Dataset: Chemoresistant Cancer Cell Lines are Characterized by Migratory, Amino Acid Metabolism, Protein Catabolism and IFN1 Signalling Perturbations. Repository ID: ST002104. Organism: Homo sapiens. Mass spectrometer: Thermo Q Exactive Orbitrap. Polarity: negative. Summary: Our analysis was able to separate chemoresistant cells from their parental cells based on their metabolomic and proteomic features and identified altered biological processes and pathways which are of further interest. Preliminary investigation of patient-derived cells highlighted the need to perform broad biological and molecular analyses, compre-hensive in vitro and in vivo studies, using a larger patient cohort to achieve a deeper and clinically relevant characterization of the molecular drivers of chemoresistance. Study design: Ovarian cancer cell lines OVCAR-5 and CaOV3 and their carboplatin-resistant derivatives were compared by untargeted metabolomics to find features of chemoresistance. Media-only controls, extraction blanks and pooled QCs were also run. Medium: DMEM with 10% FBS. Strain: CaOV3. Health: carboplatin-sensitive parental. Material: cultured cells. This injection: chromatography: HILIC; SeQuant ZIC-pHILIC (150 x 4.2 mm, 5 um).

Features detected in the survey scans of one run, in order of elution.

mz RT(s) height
769.6445 929 6.2e5
249.9440 929 6.0e5
376.8034 929 5.9e5
189.9884 930 2.2e6
503.6306 930 2.2e6
475.6491 930 1.0e6
432.7651 930 9.1e5
247.9469 930 6.9e5
200.9311 930 6.5e5
148.9797 931 4.8e6
487.7650 931 1.6e6
561.5883 931 1.4e6
590.5681 931 1.3e6
214.0483 931 1.3e6
615.5900 931 7.2e5
480.8131 931 7.1e5
535.8129 931 7.0e5
616.0702 931 6.9e5
92.9375 931 6.8e5
540.7689 932 1.5e6
649.5247 932 1.4e6
538.7713 932 9.2e5
381.7590 932 9.1e5
617.0692 932 7.5e5
613.5937 932 6.9e5
544.7625 932 6.8e5
651.5219 932 6.3e5
706.4843 932 6.0e5
551.6394 932 5.9e5
460.6941 932 5.7e5
431.8037 933 5.7e5
214.8361 934 4.5e6
206.9383 934 2.0e6
262.8998 934 1.1e6
518.6501 934 5.9e5
467.6770 935 9.8e5
482.8101 935 9.5e5
218.8777 935 9.0e5
468.6746 935 7.8e5
484.8075 935 7.3e5
525.6351 935 6.5e5
511.6748 936 8.1e5
519.6571 936 7.0e5
554.6321 936 6.7e5
526.6334 936 6.3e5
237.1259 937 4.0e6
234.8686 937 3.3e6
203.0090 937 2.4e6
178.9071 937 2.2e6
530.6735 937 1.3e6
590.6300 937 1.1e6
115.0398 937 1.1e6
238.8630 937 1.0e6
461.7021 937 9.5e5
458.6946 937 9.2e5
457.6959 937 8.1e5
463.6993 937 7.4e5
666.5535 937 7.2e5
469.6733 937 7.0e5
546.6448 937 6.7e5
147.0547 937 6.0e5
272.8422 938 3.8e6
394.8468 938 3.3e6
236.8656 938 3.2e6
398.8398 938 1.9e6
588.6324 938 1.1e6
606.5991 938 1.1e6
491.6803 938 9.0e5
466.6772 938 8.8e5
297.1064 938 8.4e5
424.7387 938 7.6e5
452.7182 938 7.2e5
196.8699 938 7.1e5
648.5859 938 7.1e5
517.6506 938 6.5e5
396.8425 939 4.5e6
336.8395 939 4.1e6
275.1244 939 2.6e6
274.8392 939 1.6e6
534.6699 939 1.2e6
462.7011 939 1.1e6
338.8365 939 9.9e5
592.6276 939 8.7e5
520.6592 939 8.2e5
294.8241 939 7.5e5
427.7468 939 7.1e5
292.8270 939 6.5e5
128.0351 940 4.7e6
112.9853 940 3.3e6
270.8451 940 2.7e6
532.6708 940 1.8e6
474.7135 940 1.3e6
598.6434 940 1.3e6
596.6467 940 1.3e6
656.6004 940 9.2e5
89.0306 940 8.9e5
658.5972 940 8.0e5
600.6394 940 7.3e5
654.6043 940 7.0e5
456.7257 940 6.9e5
433.7221 940 6.3e5
355.0650 940 6.3e5
634.6196 940 6.0e5
164.0115 940 5.7e5
254.8285 941 3.8e6
538.6873 941 1.9e6
540.6852 941 1.4e6
472.7158 941 1.4e6
520.7215 941 1.4e6
239.1229 941 1.3e6
580.6760 941 1.1e6
578.6789 941 1.1e6
522.7195 941 1.0e6
584.6951 941 9.7e5
536.6914 941 9.2e5
262.8418 941 8.3e5
451.7488 941 8.1e5
646.6472 941 7.8e5
197.8075 941 6.9e5
356.8244 941 6.9e5
644.6534 941 6.9e5
428.7457 941 6.4e5
310.9056 941 6.2e5
447.7423 941 6.0e5
480.7280 942 2.5e6
462.7628 942 2.0e6
482.7254 942 1.7e6
414.7573 942 1.5e6
478.7322 942 1.4e6
297.8827 942 1.3e6
226.9232 942 1.2e6
416.7539 942 1.2e6
354.8017 942 1.2e6
241.9211 942 1.1e6
586.6932 942 1.1e6
464.7606 942 9.8e5
412.7608 942 9.4e5
475.7520 942 8.2e5
626.6841 942 7.6e5
470.7193 942 7.5e5
518.7249 942 6.4e5
136.8914 942 5.8e5
298.8399 943 4.1e6
364.8115 943 3.7e6
422.7698 943 3.4e6
160.9411 943 3.1e6
404.8039 943 3.0e6
362.8146 943 3.0e6
420.7733 943 2.7e6
402.8069 943 2.7e6
202.8861 943 2.7e6
468.7784 943 2.3e6
528.7342 943 2.0e6
460.7667 943 1.5e6
239.9242 943 1.5e6
279.9165 943 1.4e6
300.8370 943 1.4e6
134.8944 943 1.4e6
366.8089 943 1.2e6
299.8797 943 1.2e6
526.7364 943 1.2e6
568.7266 943 1.1e6
188.9722 943 1.0e6
588.6906 943 9.6e5
634.6972 943 8.6e5
358.7955 943 8.0e5
89.0142 943 7.5e5
174.9776 943 7.5e5
614.7338 943 7.3e5
357.8383 943 7.3e5
406.8015 943 7.2e5
392.7933 943 7.2e5
383.8094 943 6.1e5
410.8200 944 4.8e6
142.9304 944 3.8e6
296.8429 944 3.7e6
412.8168 944 3.1e6
516.7831 944 2.7e6
186.9753 944 2.7e6
346.8455 944 2.6e6
470.7752 944 2.4e6
183.9626 944 2.2e6
450.8129 944 1.6e6
252.9469 944 1.6e6
518.7809 944 1.5e6
576.7389 944 1.4e6
452.8099 944 1.4e6
242.8782 944 1.3e6
622.7483 944 1.3e6
574.7424 944 1.3e6
510.7683 944 1.2e6
556.7753 944 1.2e6
388.8379 944 1.1e6
558.7727 944 1.1e6
281.9137 944 1.0e6
345.8880 944 1.0e6
89.0181 944 9.9e5
496.7998 944 9.8e5
390.8356 944 9.3e5
114.9541 944 9.0e5
682.7053 944 8.7e5
680.7065 944 7.4e5
339.8723 944 6.7e5
387.8161 944 6.5e5
208.9549 944 6.3e5
348.8431 944 6.0e5
472.7724 944 5.9e5
344.8485 945 4.5e6
104.0350 945 3.7e6
138.8599 945 2.7e6
498.8176 945 2.6e6
330.8798 945 2.2e6
220.9183 945 1.9e6
414.8619 945 1.6e6
460.8228 945 1.6e6
224.9156 945 1.3e6
494.8037 945 1.3e6
148.0330 945 1.2e6
405.8430 945 1.1e6
176.8254 945 1.0e6
131.0347 945 1.0e6
566.7874 945 9.4e5
222.9146 945 8.8e5
358.9105 945 8.8e5
710.7461 945 8.7e5
289.9267 945 8.4e5
308.8506 945 7.8e5
292.9395 945 7.8e5
488.3079 945 7.7e5
385.8808 945 6.6e5
728.7132 945 6.6e5
288.8869 945 5.0e6
564.7893 945 3.0e6
436.8436 945 2.6e6
221.9581 945 2.0e6
604.7818 945 1.6e6
327.9223 945 1.6e6
500.8154 945 1.4e6
131.9831 945 1.3e6
438.8410 945 1.2e6
670.7532 945 1.1e6
372.8582 945 1.1e6
174.0880 945 9.6e5
499.8581 945 9.5e5
418.8556 945 7.9e5
776.7163 945 7.3e5
453.8505 945 6.6e5
329.9185 945 6.5e5
101.0605 945 5.9e5
606.7797 945 5.8e5
173.0064 946 3.5e6
287.9298 946 2.1e6
343.8788 946 1.9e6
393.8933 946 1.8e6
161.9935 946 1.8e6
87.0085 946 1.5e6
376.8644 946 1.2e6
433.8858 946 1.0e6
758.7510 946 1.0e6
396.8600 946 9.9e5
428.8986 946 8.2e5
323.8827 946 7.2e5
344.8778 946 6.7e5
168.0275 946 6.7e5
377.8643 946 6.1e5
264.9081 946 6.0e5
718.7594 947 4.5e6
547.8635 947 3.0e6
212.9988 947 2.9e6
652.7866 947 2.6e6
300.9523 947 2.0e6
139.0010 947 1.9e6
389.8762 947 1.7e6
587.8548 947 1.5e6
406.9165 947 1.2e6
169.0099 947 1.2e6
246.9420 947 1.1e6
178.9935 947 1.1e6
167.0322 947 1.0e6
201.0378 947 9.8e5
183.9835 947 5.9e5
440.8862 948 4.6e6
247.9819 948 3.6e6
481.8916 948 2.5e6
462.8677 948 2.2e6
487.3046 948 2.2e6
590.8134 948 2.1e6
216.9702 948 1.9e6
930.6869 948 1.8e6
525.8820 948 1.6e6
179.9887 948 1.4e6
179.0559 948 1.2e6
802.7404 948 1.2e6
274.9741 948 1.2e6
568.8318 948 1.1e6
1014.6681 948 1.0e6
236.0205 948 9.6e5
244.9650 948 8.9e5
348.3869 948 8.7e5
524.8675 948 8.6e5
431.9099 948 7.9e5
127.0011 948 7.2e5
284.9578 948 7.2e5
89.0328 948 7.0e5
150.9622 948 7.0e5
125.0062 948 5.8e5
202.9522 948 5.7e5
165.9731 948 5.7e5
234.9808 949 3.9e6
114.0170 949 3.9e6
202.1526 949 3.1e6
197.9992 949 2.2e6
148.9831 949 2.1e6
340.9447 949 1.8e6
336.8964 949 1.8e6
150.9986 949 1.6e6
503.8996 949 1.3e6
314.8996 949 1.1e6
89.0186 949 9.7e5
401.3691 949 9.7e5
285.9528 949 9.2e5
309.9559 949 9.1e5
845.7837 949 8.1e5
713.4722 949 7.9e5
207.9527 949 7.5e5
482.9318 949 7.5e5
416.9601 949 7.3e5
653.8272 949 7.2e5
376.9675 949 6.6e5
149.9864 949 6.2e5
419.9176 950 2.3e6
118.0507 950 1.2e6
908.7050 950 1.2e6
96.9878 950 1.2e6
194.9883 950 1.1e6
655.8379 950 1.0e6
190.9547 950 9.7e5
100.0014 950 8.6e5
175.0468 950 8.5e5
696.7770 950 7.5e5
143.0346 950 7.2e5
256.9264 950 7.2e5
384.9347 950 6.3e5
443.9097 951 4.1e6
207.9894 951 3.3e6
250.9394 951 2.1e6
219.9811 951 1.9e6
158.0068 951 1.4e6
154.0620 951 1.3e6
335.9001 951 1.2e6
216.0484 951 1.0e6
284.0984 951 8.7e5
167.9605 951 8.4e5
497.8805 951 7.8e5
271.0034 951 7.0e5
167.9969 951 6.6e5
289.9406 951 6.3e5
418.9689 951 6.0e5
674.7951 951 5.7e5
145.9833 952 3.5e6
377.9381 952 2.8e6
315.9632 952 2.4e6
126.0170 952 2.4e6
505.9093 952 2.2e6
549.8729 952 2.1e6
231.0594 952 2.1e6
251.0316 952 1.1e6
145.0618 952 1.1e6
431.8670 952 1.0e6
378.9773 952 1.0e6
483.8987 952 9.9e5
633.8553 952 9.7e5
313.9537 952 9.4e5
739.8196 952 8.0e5
402.8719 952 7.4e5
611.8733 952 7.0e5
355.9558 952 6.3e5
124.0164 952 6.2e5
194.0042 952 6.0e5
590.9041 952 5.8e5
462.9596 952 5.7e5
188.0173 953 4.9e6
166.0093 953 4.8e6
421.9275 953 3.6e6
161.0453 953 2.6e6
527.8912 953 2.3e6
399.9454 953 2.1e6
146.0456 953 1.4e6
190.9433 953 9.9e5
489.3026 953 9.1e5
761.8019 953 8.2e5
411.3980 953 8.0e5
369.4061 954 2.3e6
209.9992 954 2.2e6
228.9551 954 2.0e6
422.3881 954 1.0e6
291.9233 954 8.7e5
269.9419 955 1.5e6
483.9307 955 1.5e6
400.4062 955 9.8e5
